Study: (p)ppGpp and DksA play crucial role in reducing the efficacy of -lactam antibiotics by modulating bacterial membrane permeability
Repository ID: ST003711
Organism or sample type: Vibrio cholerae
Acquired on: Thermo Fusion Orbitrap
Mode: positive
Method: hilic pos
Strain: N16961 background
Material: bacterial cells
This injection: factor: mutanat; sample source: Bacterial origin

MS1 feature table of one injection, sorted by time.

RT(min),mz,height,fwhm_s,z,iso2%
5.60,165.0659,6.7e3,9,-,-
5.60,593.3660,5.9e3,16,-,-
5.63,175.1441,6.8e4,5,-,-
5.63,306.9956,4.8e4,9,-,-
5.63,380.9282,2.8e4,9,-,-
5.63,205.1183,2.5e4,7,-,-
5.63,398.8997,2.3e4,9,-,-
5.63,324.9677,2.0e4,9,-,-
5.63,130.0863,1.9e4,11,-,-
5.63,454.8606,1.7e4,7,-,-
5.63,456.8580,1.6e4,9,-,-
5.63,382.9255,1.5e4,7,-,-
5.63,173.0210,1.3e4,7,-,-
5.63,98.9843,1.2e4,7,-,-
5.63,176.0084,1.1e4,9,-,-
5.63,220.1544,1.0e4,9,-,-
5.63,604.7234,8.2e3,7,-,-
5.63,540.5174,5.8e3,21,-,-
5.66,70.0653,7.6e4,9,-,-
5.66,99.0918,7.5e4,7,-,-
5.66,396.9022,5.1e4,9,-,-
5.66,269.0397,4.2e4,9,-,-
5.66,191.9824,3.5e4,9,-,-
5.66,329.1642,3.0e4,9,-,-
5.66,472.8322,2.2e4,9,-,-
5.66,470.8346,2.1e4,9,-,-
5.66,546.7644,1.4e4,9,-,-
5.66,544.7672,1.3e4,7,-,-
5.66,199.0012,1.3e4,50,-,-
5.66,141.1638,1.1e4,68,-,-
5.66,528.7933,9.2e3,7,-,-
5.66,186.1489,6.2e3,9,-,-
5.69,175.0017,7.3e4,11,-,-
5.69,112.0506,7.2e4,7,-,-
5.69,152.0567,6.6e4,9,-,-
5.69,114.8939,4.7e4,53,-,-
5.69,130.0499,4.7e4,9,-,-
5.69,434.3127,3.6e4,11,-,-
5.69,204.1594,2.4e4,11,-,-
5.69,116.8910,1.9e4,53,-,-
5.69,376.2596,1.8e4,11,-,-
5.69,156.9840,1.6e4,50,-,-
5.69,414.2154,1.4e4,16,-,-
5.69,174.1489,1.3e4,14,-,-
5.69,189.8900,1.2e4,36,-,-
5.69,316.1867,1.1e4,23,-,-
5.69,298.7258,1.0e4,43,-,-
5.69,166.0517,1.0e4,41,-,-
5.69,372.6585,9.0e3,43,-,-
5.69,141.0659,8.5e3,18,-,-
5.69,142.0863,7.3e3,9,-,-
5.69,201.0264,6.1e3,27,-,-
5.72,165.0509,7.7e4,53,1,-
5.72,142.0350,2.2e4,43,-,-
5.72,98.9755,2.1e4,37,-,-
5.72,284.0531,1.6e4,7,-,-
5.72,246.0973,1.5e4,7,-,-
5.72,220.0638,1.4e4,14,-,-
5.72,292.8863,1.2e4,11,-,-
5.72,224.7931,1.1e4,14,-,-
5.72,254.9303,1.1e4,12,-,-
5.72,280.0967,1.0e4,138,-,-
5.72,631.3298,9.7e3,11,-,-
5.72,213.9345,9.4e3,16,-,-
5.72,246.8405,8.8e3,34,-,-
5.72,182.9457,8.4e3,9,-,-
5.72,202.9693,8.3e3,25,-,-
5.72,366.8190,7.5e3,7,-,-
5.72,921.1736,5.9e3,11,-,-
5.72,132.1496,5.7e3,16,-,-
5.72,388.9205,5.7e3,20,-,-
5.75,158.0125,8.4e4,44,-,-
5.75,228.1707,7.3e4,9,-,-
5.75,196.9524,4.4e4,34,-,-
5.75,294.9294,3.3e4,25,-,-
5.75,166.1339,2.9e4,9,-,-
5.75,122.9246,2.3e4,62,-,-
5.75,139.9147,1.6e4,18,-,-
5.75,175.1077,1.6e4,9,-,-
5.75,278.9556,1.4e4,14,-,-
5.75,199.0390,1.2e4,41,-,-
5.75,174.1601,1.2e4,48,-,-
5.75,316.9203,1.1e4,18,-,-
5.75,403.2189,1.1e4,14,-,-
5.75,278.9518,1.0e4,18,-,-
5.75,300.7533,8.2e3,27,-,-
5.75,276.9124,7.9e3,11,-,-
5.75,445.1202,7.8e3,107,-,-
5.75,170.1288,7.2e3,50,-,-
5.75,205.0859,6.3e3,144,-,-
5.75,344.8176,6.0e3,9,-,-
5.75,172.9079,5.9e3,34,-,-
5.75,286.2377,5.4e3,18,-,-
5.78,176.8753,7.2e4,18,-,-
5.78,218.9432,5.7e4,25,-,-
5.78,146.1652,2.9e4,37,-,-
5.78,213.2074,2.1e4,35,-,-
5.78,227.2230,1.8e4,37,-,-
5.78,178.8734,1.7e4,21,-,-
5.78,129.1387,1.5e4,30,-,-
5.78,614.8144,1.4e4,9,-,-
5.78,504.2665,1.2e4,9,-,-
5.78,242.7948,1.2e4,25,-,-
5.78,199.1917,1.1e4,37,-,-
5.78,220.9016,1.0e4,41,-,-
5.78,302.7507,9.7e3,18,-,-
5.78,145.0972,9.6e3,18,-,-
5.78,316.7274,9.3e3,11,-,-
5.78,220.9414,8.5e3,28,-,-
5.78,318.7247,8.4e3,23,-,-
5.78,332.8943,8.1e3,23,-,-
5.78,168.8622,6.9e3,20,-,-
5.78,112.1122,6.3e3,11,-,-
5.78,228.8181,6.1e3,12,-,-
5.78,136.1050,5.9e3,73,-,-
5.78,384.6965,5.7e3,7,-,-
5.81,263.0696,6.4e4,7,-,-
5.81,94.9297,4.7e4,25,-,-
5.81,120.9663,3.0e4,34,-,-
5.81,206.0482,2.7e4,9,-,-
5.81,180.9784,1.8e4,34,-,-
5.81,314.9879,1.4e4,28,-,-
5.81,127.1231,1.4e4,32,-,-
5.81,184.0455,1.3e4,32,-,-
5.81,534.2771,1.2e4,9,-,-
5.81,244.7921,1.1e4,18,-,-
5.81,270.8849,9.7e3,20,-,-
5.81,463.2400,9.3e3,11,-,-
5.81,226.8208,8.9e3,36,-,-
5.81,183.0615,8.5e3,39,-,-
5.81,337.3143,8.2e3,168,-,-
5.81,143.9948,8.0e3,46,-,-
5.81,296.9276,7.2e3,14,-,-
5.81,268.8314,6.4e3,7,-,-
5.81,144.1020,6.1e3,21,-,-
5.81,162.8995,6.1e3,20,-,-
5.81,433.2293,6.1e3,12,-,-
5.81,176.0230,5.7e3,11,-,-
5.81,200.9966,5.5e3,28,-,-
5.81,73.0762,5.2e3,23,-,-
5.84,251.9671,6.1e4,11,-,-
5.84,307.0440,5.0e4,7,-,-
5.84,322.0549,2.9e4,7,-,-
5.84,289.9231,2.3e4,9,-,-
5.84,332.1817,1.8e4,12,-,-
5.84,104.9924,1.4e4,34,-,-
5.84,363.8557,1.2e4,7,-,-
5.84,429.2342,9.8e3,11,-,-
5.84,273.9491,9.5e3,7,-,-
5.84,347.8816,9.4e3,7,-,-
5.84,365.8533,8.4e3,7,-,-
5.84,243.1340,8.1e3,14,-,-
5.84,419.2138,8.1e3,14,-,-
5.84,84.0809,7.3e3,64,-,-
5.84,280.1625,7.1e3,163,-,-
5.84,299.0140,6.7e3,12,-,-
5.84,264.1806,6.5e3,11,-,-
5.84,117.1136,6.4e3,23,-,-
5.84,132.0656,6.4e3,23,-,-
5.84,158.9965,5.5e3,23,-,-
5.87,160.9014,3.1e4,20,-,-
5.87,591.2985,1.9e4,7,-,-
5.87,209.1284,1.9e4,7,-,-
5.87,235.9932,1.8e4,9,-,-
5.87,236.1493,1.8e4,7,-,-
5.87,647.3277,1.6e4,7,-,-
5.87,260.1857,1.4e4,7,-,-
5.87,199.1693,9.3e3,64,-,-
5.87,362.1922,9.1e3,11,-,-
5.87,96.9279,7.6e3,23,-,-
5.87,329.1820,7.5e3,7,-,-
5.87,208.1333,7.1e3,12,-,-
5.87,253.9653,6.3e3,9,-,-
5.87,302.1711,6.2e3,7,-,-
5.87,217.1071,6.1e3,16,-,-
5.87,370.1376,6.1e3,7,-,-
5.87,360.1879,5.8e3,11,-,-
5.90,335.0043,6.3e4,9,-,-
5.90,618.3094,2.2e4,9,-,-
5.90,184.1444,2.0e4,41,-,-
5.90,130.0976,1.6e4,11,-,-
5.90,474.2563,1.6e4,11,-,-
5.90,303.1663,1.3e4,7,-,-
5.90,405.1982,1.2e4,9,-,-
5.90,279.1005,1.1e4,7,-,-
5.90,71.0857,9.2e3,68,-,-
5.90,470.2807,9.0e3,25,-,-
5.90,460.2403,8.6e3,27,-,-
5.90,561.2879,5.4e3,9,-,-
5.93,223.1190,3.8e4,11,-,-
5.93,348.1765,1.9e4,12,-,-
5.93,237.0039,1.8e4,7,-,-
5.93,297.0485,1.7e4,7,-,-
5.93,337.0564,1.5e4,9,-,-
5.93,213.0870,1.4e4,7,-,-
5.93,380.7878,1.3e4,9,-,-
5.93,250.1649,1.2e4,7,-,-
5.93,389.2032,1.1e4,11,-,-
5.93,107.0704,9.6e3,43,-,-
5.93,78.9558,8.3e3,28,-,-
5.93,321.0824,7.2e3,7,-,-
5.93,470.6943,6.1e3,7,-,-
5.93,386.1325,5.5e3,7,-,-
5.96,143.0816,7.2e4,7,-,-
5.96,248.8965,7.0e4,9,-,-
5.96,139.0979,6.9e4,9,-,-
5.96,232.9225,4.9e4,9,-,-
5.96,344.0911,4.3e4,9,-,-
5.96,318.1661,3.8e4,14,-,-
5.96,357.0084,3.2e4,12,-,-
5.96,299.1004,2.8e4,12,-,-
5.96,751.3759,2.5e4,7,2,-
5.96,218.1136,2.2e4,7,-,-
5.96,494.2723,2.0e4,9,-,-
5.96,810.1332,1.9e4,7,-,-
5.96,256.0694,1.7e4,16,-,-
5.96,396.7616,1.5e4,9,-,-
5.96,382.7852,1.5e4,5,-,-
5.96,373.2084,1.5e4,7,-,-
5.96,250.8946,1.4e4,7,-,-
5.96,398.7592,1.4e4,9,-,-
5.96,270.9528,1.3e4,7,-,-
5.96,314.2173,1.1e4,64,-,-
5.96,248.1241,1.1e4,12,-,-
5.96,191.1025,1.0e4,11,-,-
5.96,472.6917,1.0e4,7,-,-
5.96,264.2534,8.5e3,48,-,-
5.96,311.8921,8.5e3,7,-,-
5.96,476.2353,7.9e3,7,-,-
5.96,99.0806,7.6e3,145,-,-
5.96,456.7175,7.5e3,7,-,-
5.96,248.1856,7.5e3,16,-,-
5.96,454.7203,7.3e3,7,-,-
5.99,194.9666,6.8e4,7,-,-
5.99,355.0115,6.5e4,9,-,-
5.99,420.8739,4.5e4,5,-,-
5.99,806.0786,3.7e4,7,-,-
5.99,285.0484,2.6e4,9,-,-
5.99,212.9387,2.6e4,7,-,-
5.99,246.1085,2.2e4,14,-,-
5.99,359.0072,2.2e4,7,-,-
5.99,392.9678,2.1e4,7,-,-
5.99,473.2540,2.0e4,7,-,-
5.99,450.2168,1.7e4,7,-,-
5.99,945.5001,1.5e4,7,-,-
5.99,214.0023,1.3e4,9,-,-
5.99,390.9882,1.3e4,7,-,-
5.99,854.1597,1.1e4,7,-,-
5.99,757.4390,8.6e3,7,-,-
5.99,326.1712,7.8e3,7,-,-
5.99,309.2466,7.2e3,144,-,-
6.01,756.0221,5.5e4,7,-,-
6.01,193.0819,4.4e4,7,-,-
6.01,923.4620,3.5e4,11,2,-
6.01,675.3300,3.1e4,7,-,-
6.01,423.2351,3.0e4,9,-,-
6.01,250.0921,2.9e4,11,-,-
6.01,227.1139,2.7e4,9,-,-
6.01,375.1874,2.3e4,14,-,-
6.01,489.2306,2.1e4,7,-,-
6.04,446.9372,6.7e4,7,-,-
6.04,430.9634,6.2e4,7,-,-
6.04,598.0351,5.0e4,7,-,-
6.04,469.2770,4.8e4,27,-,-
6.04,923.2105,4.2e4,5,2,-
6.04,220.0816,3.3e4,9,-,-
6.04,199.1567,3.3e4,12,-,-
6.04,380.1124,3.1e4,7,-,-
6.04,376.1017,2.2e4,19,-,-
6.04,288.1554,2.1e4,12,-,-
6.04,195.1208,2.0e4,19,-,-
6.04,255.1451,2.0e4,11,-,-
6.04,358.1974,1.9e4,9,-,-
6.04,206.0662,1.9e4,7,-,-
6.04,334.1609,1.7e4,25,-,-
6.07,480.1139,7.8e4,9,-,-
6.07,668.0267,7.8e4,7,-,-
6.07,355.0514,6.8e4,9,-,-
6.07,189.1234,6.4e4,11,-,-
6.07,757.2653,6.2e4,7,-,-
6.07,630.0711,6.1e4,7,-,-
6.07,148.0367,5.7e4,7,-,-
6.07,662.9137,4.8e4,7,-,-
6.07,192.0244,3.8e4,9,-,-
6.07,193.1183,3.6e4,7,-,-
6.07,227.0339,3.3e4,11,-,-
6.07,377.0334,3.0e4,7,-,-
6.07,317.0831,2.9e4,7,-,-
6.07,174.0761,2.7e4,7,-,-
6.07,290.1347,2.5e4,9,-,-
6.07,375.1149,2.5e4,7,-,-
6.07,518.0696,2.2e4,7,-,-
6.07,188.0144,2.1e4,7,-,-
6.07,590.0898,1.9e4,9,-,-
6.07,274.1398,1.5e4,11,-,-
6.07,189.0870,9.1e3,12,-,-
6.10,85.0286,6.6e4,7,-,-
6.10,691.1022,6.4e4,7,-,-
6.10,333.0606,5.6e4,9,-,-
6.10,131.0469,5.1e4,7,-,-
6.10,207.0975,4.5e4,11,-,-
6.10,344.1817,3.9e4,9,-,-
6.10,327.1066,3.9e4,9,-,-
6.10,714.8578,3.7e4,7,-,-
6.10,289.1507,3.2e4,7,-,-
6.10,314.1460,2.9e4,9,-,-
6.10,384.1878,2.8e4,12,-,-
6.10,289.2738,2.6e4,138,-,-
6.10,420.3190,2.6e4,7,-,-
6.10,370.1723,2.5e4,7,-,-
6.10,206.1023,2.5e4,7,-,-
6.10,162.1124,2.4e4,12,-,-
6.10,209.9964,2.1e4,7,-,-
6.10,192.1594,2.0e4,7,-,-
6.10,117.0659,1.9e4,9,-,-
6.10,271.0901,1.8e4,7,-,-
6.10,258.1450,1.7e4,11,-,-
6.10,139.1482,1.0e4,62,-,-
6.13,300.0593,7.5e4,7,-,-
6.13,213.0272,6.3e4,7,-,-
6.13,728.2271,6.1e4,7,-,-
6.13,332.0755,5.5e4,9,-,-
6.13,146.0812,5.4e4,9,-,-
6.13,262.1034,4.9e4,7,-,-
6.13,315.1089,4.4e4,11,-,-
6.13,291.1551,4.3e4,5,-,-
6.13,846.3130,4.2e4,5,-,-
6.13,157.0609,4.0e4,7,-,-
6.13,285.0983,3.4e4,7,-,-
6.13,405.0096,3.3e4,11,-,-
6.13,257.0534,3.2e4,11,-,-
6.13,213.0982,2.5e4,11,-,-
6.13,354.1772,2.1e4,9,-,-
6.13,132.0768,1.8e4,9,-,-
6.13,422.0361,1.4e4,11,-,-
6.13,222.1125,1.3e4,42,-,-
6.13,316.1504,1.2e4,11,-,-
6.16,314.0749,8.0e4,7,-,-
6.16,745.3859,7.5e4,5,2,-
6.16,246.9171,6.9e4,11,-,-
6.16,389.2032,6.8e4,5,-,-
6.16,677.8411,6.6e4,5,2,-
6.16,74.0602,6.2e4,11,-,-
6.16,134.0449,6.0e4,9,-,-
6.16,472.0964,4.3e4,7,-,-
6.16,304.1504,3.3e4,11,-,-
6.16,620.0999,3.2e4,9,-,-
6.16,257.0744,3.1e4,5,-,-
6.16,230.9432,2.5e4,9,-,-
6.16,313.0910,2.3e4,12,-,-
6.16,284.1351,2.0e4,12,-,-
6.16,194.1023,1.9e4,18,-,-
6.16,362.9991,1.4e4,7,-,-
6.16,248.9151,8.2e3,7,-,-
6.19,247.0938,8.3e4,12,-,-
6.19,306.1296,8.1e4,7,-,-
6.19,382.1721,7.7e4,7,-,-
6.19,449.1168,7.5e4,7,-,-
6.19,213.1234,4.6e4,21,-,-
6.19,270.1449,4.5e4,7,-,-
6.19,344.0856,4.3e4,7,-,-
6.19,340.0810,3.6e4,7,-,-
6.19,248.9327,3.2e4,9,-,-
6.19,737.3199,2.8e4,7,-,-
6.19,378.0802,2.8e4,7,-,-
6.19,331.0451,2.7e4,9,-,-
6.19,259.0925,2.7e4,7,-,-
6.19,158.0812,2.2e4,11,-,-
6.19,476.9364,2.1e4,7,-,-
6.19,621.8417,2.0e4,7,-,-
6.19,271.1038,1.4e4,9,-,-
6.19,205.0819,1.4e4,11,-,-
6.19,284.1605,1.1e4,12,-,-
6.19,342.1405,8.0e3,14,-,-
6.22,268.9823,6.4e4,12,-,-
6.22,306.9382,5.5e4,11,-,-
6.22,138.0550,5.0e4,9,-,-
6.22,129.0659,4.7e4,9,-,-
6.22,146.0925,4.5e4,7,-,-
6.22,324.0455,3.3e4,9,-,-
6.22,377.9754,3.3e4,9,-,-
6.22,184.1445,3.2e4,9,-,-
6.22,168.0656,2.4e4,7,-,-
6.22,290.9643,2.0e4,9,-,-
6.22,253.0084,1.9e4,7,-,-
6.22,76.0395,1.9e4,7,-,-
6.22,570.0388,1.7e4,7,-,-
6.22,112.8958,1.7e4,7,-,-
6.22,887.1267,1.6e4,7,-,-
6.22,232.9588,1.5e4,7,-,-
6.22,232.9014,8.7e3,7,-,-
6.25,185.0323,6.4e4,5,-,-
6.25,213.0159,6.0e4,9,-,-
6.25,231.0265,4.0e4,11,-,-
6.25,302.0636,3.8e4,11,-,-
6.25,97.0285,2.3e4,14,-,-
6.25,271.0691,2.2e4,11,-,-
6.25,149.0267,1.9e4,9,-,-
6.25,371.2164,1.8e4,7,-,-
6.25,248.0530,1.8e4,9,-,-
